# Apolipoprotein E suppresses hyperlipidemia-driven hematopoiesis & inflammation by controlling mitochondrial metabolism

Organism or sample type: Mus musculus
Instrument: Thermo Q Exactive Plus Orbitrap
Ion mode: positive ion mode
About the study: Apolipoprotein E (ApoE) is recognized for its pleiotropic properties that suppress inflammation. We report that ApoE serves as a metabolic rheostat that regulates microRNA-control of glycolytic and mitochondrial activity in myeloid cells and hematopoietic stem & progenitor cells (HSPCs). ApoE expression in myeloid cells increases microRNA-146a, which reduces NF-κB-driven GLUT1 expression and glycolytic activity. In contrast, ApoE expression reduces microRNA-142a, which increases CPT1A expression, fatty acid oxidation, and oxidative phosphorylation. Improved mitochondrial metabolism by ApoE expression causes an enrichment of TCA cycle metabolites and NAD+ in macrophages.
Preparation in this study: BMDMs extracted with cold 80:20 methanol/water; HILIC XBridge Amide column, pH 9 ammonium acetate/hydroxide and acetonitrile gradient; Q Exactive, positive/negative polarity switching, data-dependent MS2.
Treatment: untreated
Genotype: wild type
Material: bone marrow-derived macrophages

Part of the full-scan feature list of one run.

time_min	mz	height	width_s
6.84	312.1548	7.6e4	10
6.84	162.1123	7.2e4	15
6.84	251.1850	5.5e4	36
6.84	82.9448	5.3e4	35
6.84	66.0339	4.9e4	45
6.84	122.0711	4.5e4	31
6.87	302.1956	5.9e5	14
6.87	152.0704	2.7e5	37
6.87	186.0579	2.3e5	67
6.87	196.0773	2.1e5	22
6.87	113.1072	1.8e5	12
6.87	188.1278	1.1e5	22
6.87	332.2062	8.8e4	15
6.87	207.1225	7.8e4	15
6.87	121.9742	7.7e4	34
6.87	215.9829	7.5e4	15
6.87	131.0814	7.1e4	43
6.87	282.1908	5.9e4	38
6.87	195.0809	5.3e4	12
6.87	364.1414	4.9e4	8
6.90	124.0868	2.6e5	50
6.90	209.9869	2.0e5	19
6.90	96.0636	5.8e4	20
6.90	399.1213	5.6e4	24
6.90	182.0809	4.9e4	10
6.90	180.1016	4.6e4	12
6.92	172.1692	1.0e5	7
6.92	111.0915	7.7e4	41
6.95	112.0504	4.0e5	16
6.95	228.0975	3.8e5	14
6.95	194.0094	2.0e5	36
6.95	211.9840	1.2e5	24
6.95	200.0074	1.2e5	15
6.95	176.1279	9.7e4	12
6.95	248.1695	8.9e4	29
6.95	771.3836	7.3e4	12
6.95	152.1068	6.8e4	9
6.95	168.9605	6.4e4	35
6.95	62.0602	4.6e4	23
6.95	408.1789	4.5e4	7
